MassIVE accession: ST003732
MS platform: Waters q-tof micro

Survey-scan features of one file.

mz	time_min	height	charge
658.513	1.32	1.7e3	-
357.348	1.33	7.2e3	1
353.352	1.33	4.3e3	1
614.483	1.33	2.6e3	1
418.388	1.33	1.5e3	-
374.364	1.35	9.8e3	1
482.360	1.36	6.0e3	1
270.316	1.36	1.1e4	-
570.458	1.37	2.7e3	1
526.433	1.38	2.6e3	-
506.360	1.38	1.7e3	1
621.311	1.38	1.9e3	-
508.367	1.39	1.4e3	1
867.106	1.41	2.8e3	1
864.596	1.41	1.5e3	-
587.408	1.41	7.3e3	-
563.664	1.41	6.8e3	-
582.394	1.41	5.0e3	2
1148.316	1.41	4.8e3	1
863.598	1.41	3.2e3	2
563.803	1.41	3.1e3	-
563.636	1.41	2.6e3	-
301.187	1.41	2.5e3	-
482.404	1.41	2.0e3	-
1163.785	1.42	3.1e3	1
545.408	1.42	3.0e3	1
866.603	1.42	2.6e3	-
653.389	1.43	5.0e3	-
867.606	1.43	1.4e3	-
104.107	1.44	3.0e3	1
421.351	1.44	2.0e3	-
654.390	1.45	1.8e3	-
866.619	1.45	1.7e3	-
416.412	1.46	2.4e3	-
474.452	1.46	8.6e3	1
532.495	1.47	5.2e3	-
377.327	1.47	2.2e3	1
428.374	1.47	5.9e3	1
716.550	1.48	1.5e3	1
533.494	1.48	2.0e3	-
539.303	1.50	1.5e3	1
672.525	1.52	1.9e3	-
628.499	1.52	2.3e3	-
628.504	1.53	2.6e3	1
251.237	1.53	2.3e3	1
326.307	1.54	2.7e3	1
628.498	1.54	2.4e3	-
600.482	1.55	1.9e3	1
584.475	1.56	2.8e3	-
338.343	1.56	2.0e3	-
436.355	1.56	5.3e3	1
256.262	1.57	1.8e3	-
540.446	1.59	2.7e3	-
363.179	1.59	1.5e3	-
371.361	1.60	1.9e3	-
409.319	1.61	1.7e3	-
209.154	1.61	2.2e3	-
424.283	1.61	1.0e4	1
211.170	1.61	2.4e3	-
422.267	1.61	1.9e3	-
220.167	1.61	1.4e3	-
431.387	1.62	7.6e3	1
193.158	1.62	5.0e3	-
237.149	1.62	4.3e3	-
226.180	1.62	2.1e3	-
163.149	1.62	2.0e3	-
133.101	1.62	1.4e3	-
228.197	1.62	1.1e4	1
250.178	1.62	7.9e3	1
175.149	1.62	7.5e3	1
221.176	1.62	5.5e3	-
362.303	1.62	2.6e3	1
222.182	1.62	1.8e3	-
109.101	1.62	1.7e3	-
408.309	1.62	7.1e3	1
193.160	1.62	5.5e3	1
173.133	1.62	3.7e3	1
210.186	1.62	1.9e3	-
95.085	1.62	1.7e3	-
149.135	1.62	1.6e3	-
496.421	1.63	2.6e3	-
266.150	1.63	2.5e3	1
406.291	1.63	1.6e3	-
191.143	1.63	1.4e3	-
282.280	1.64	7.4e3	1
266.171	1.64	4.9e3	-
369.387	1.65	2.4e3	1
482.320	1.65	1.5e3	1
369.381	1.65	2.2e3	-
435.366	1.67	1.8e3	-
391.341	1.69	2.9e3	-
538.386	1.70	1.8e3	-
508.376	1.72	7.5e3	1
237.149	1.72	5.9e3	1
425.281	1.72	1.5e3	-
175.148	1.72	5.7e3	-
266.170	1.72	3.8e3	-
226.180	1.72	1.6e3	-
209.155	1.72	1.6e3	-
220.167	1.72	1.5e3	-
